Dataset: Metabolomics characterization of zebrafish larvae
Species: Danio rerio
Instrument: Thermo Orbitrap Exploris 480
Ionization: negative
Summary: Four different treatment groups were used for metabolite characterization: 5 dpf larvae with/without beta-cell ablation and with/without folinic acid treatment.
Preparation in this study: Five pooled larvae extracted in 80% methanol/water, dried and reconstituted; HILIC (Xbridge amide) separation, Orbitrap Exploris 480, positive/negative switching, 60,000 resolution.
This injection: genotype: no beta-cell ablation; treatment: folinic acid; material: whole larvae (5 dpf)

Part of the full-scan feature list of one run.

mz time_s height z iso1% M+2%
604.274 444 2.6e5 - - -
475.144 444 2.5e5 - - -
360.141 444 2.4e5 - - -
75.533 444 1.6e5 - - -
694.042 444 1.4e5 - - -
88.988 444 4.1e5 - - -
142.975 444 3.7e5 - - -
96.995 444 1.7e5 - - -
147.019 444 8.2e4 - - -
556.620 445 1.3e5 - - -
338.066 445 1.3e5 - - -
226.178 445 9.4e4 - - -
137.041 446 5.8e5 - - -
390.900 446 4.5e5 - - -
186.965 446 3.4e5 - - -
120.032 446 3.3e5 - - -
669.206 446 3.0e5 2 121 -
97.959 446 2.3e5 - - -
96.976 446 1.8e5 - - -
96.945 446 1.8e5 - - -
97.974 446 1.5e5 - - -
96.978 446 1.5e5 - - -
163.025 446 8.8e4 - - -
261.073 446 5.4e5 - - -
485.114 446 4.1e5 - - -
178.940 446 3.4e5 - - -
287.129 446 2.8e5 - - -
294.041 446 2.6e5 - - -
351.091 446 2.5e5 - - -
258.039 446 2.2e5 - - -
554.619 446 1.7e5 - - -
241.012 446 1.5e5 - - -
518.204 446 1.1e5 - - -
266.055 447 5.5e5 - - -
520.004 447 5.3e5 - - -
283.069 447 4.7e5 - - -
787.126 447 4.6e5 - - -
555.120 447 4.5e5 - - -
216.928 447 4.3e5 - - -
198.983 447 4.2e5 - - -
770.118 447 4.2e5 - - -
603.965 447 4.1e5 - - -
414.035 447 4.0e5 - - -
263.475 447 3.8e5 2 17 -
318.143 447 3.7e5 - - -
246.073 447 3.5e5 - - -
344.006 447 3.4e5 - - -
334.880 447 3.3e5 - - -
236.903 447 3.2e5 - - -
387.011 447 2.9e5 - - -
184.002 447 2.9e5 - - -
314.905 447 2.8e5 - - -
247.094 447 2.8e5 - - -
243.099 447 2.5e5 - - -
442.017 447 2.5e5 - - -
257.142 447 2.5e5 - - -
232.902 447 2.4e5 - - -
165.040 447 2.3e5 - - -
625.934 447 2.2e5 - - -
688.146 447 2.2e5 - - -
786.123 447 2.1e5 - - -
886.104 447 2.1e5 - - -
412.869 447 2.1e5 - - -
209.030 447 1.9e5 - - -
559.086 447 1.9e5 - - -
175.946 447 1.8e5 - - -
480.091 447 1.7e5 - - -
247.057 447 1.7e5 - - -
293.486 447 1.6e5 - - -
296.057 447 1.5e5 - - -
413.016 447 1.4e5 - - -
198.918 447 1.4e5 - - -
562.165 447 1.4e5 - - -
457.036 447 1.3e5 - - -
396.575 447 1.3e5 - - -
238.981 447 1.3e5 - - -
514.080 447 1.2e5 - - -
292.488 447 1.2e5 - - -
267.962 447 1.2e5 - - -
432.088 447 1.1e5 - - -
283.264 447 1.1e5 - - -
333.081 447 1.0e5 - - -
207.015 447 8.4e4 - - -
219.023 448 3.6e5 - - -
260.089 448 3.4e5 - - -
112.052 448 2.7e5 - - -
319.973 448 2.2e5 - - -
260.000 448 2.0e5 - - -
205.989 448 1.8e5 - - -
382.115 448 1.8e5 - - -
313.463 448 1.5e5 - - -
345.532 448 1.1e5 - - -
199.001 448 1.1e5 - - -
171.030 448 1.0e5 - - -
418.584 448 1.0e5 - - -
201.040 448 9.9e4 - - -
280.451 448 9.0e4 - - -
197.895 448 8.5e4 - - -
304.061 448 6.8e4 - - -
219.015 448 5.9e4 - - -
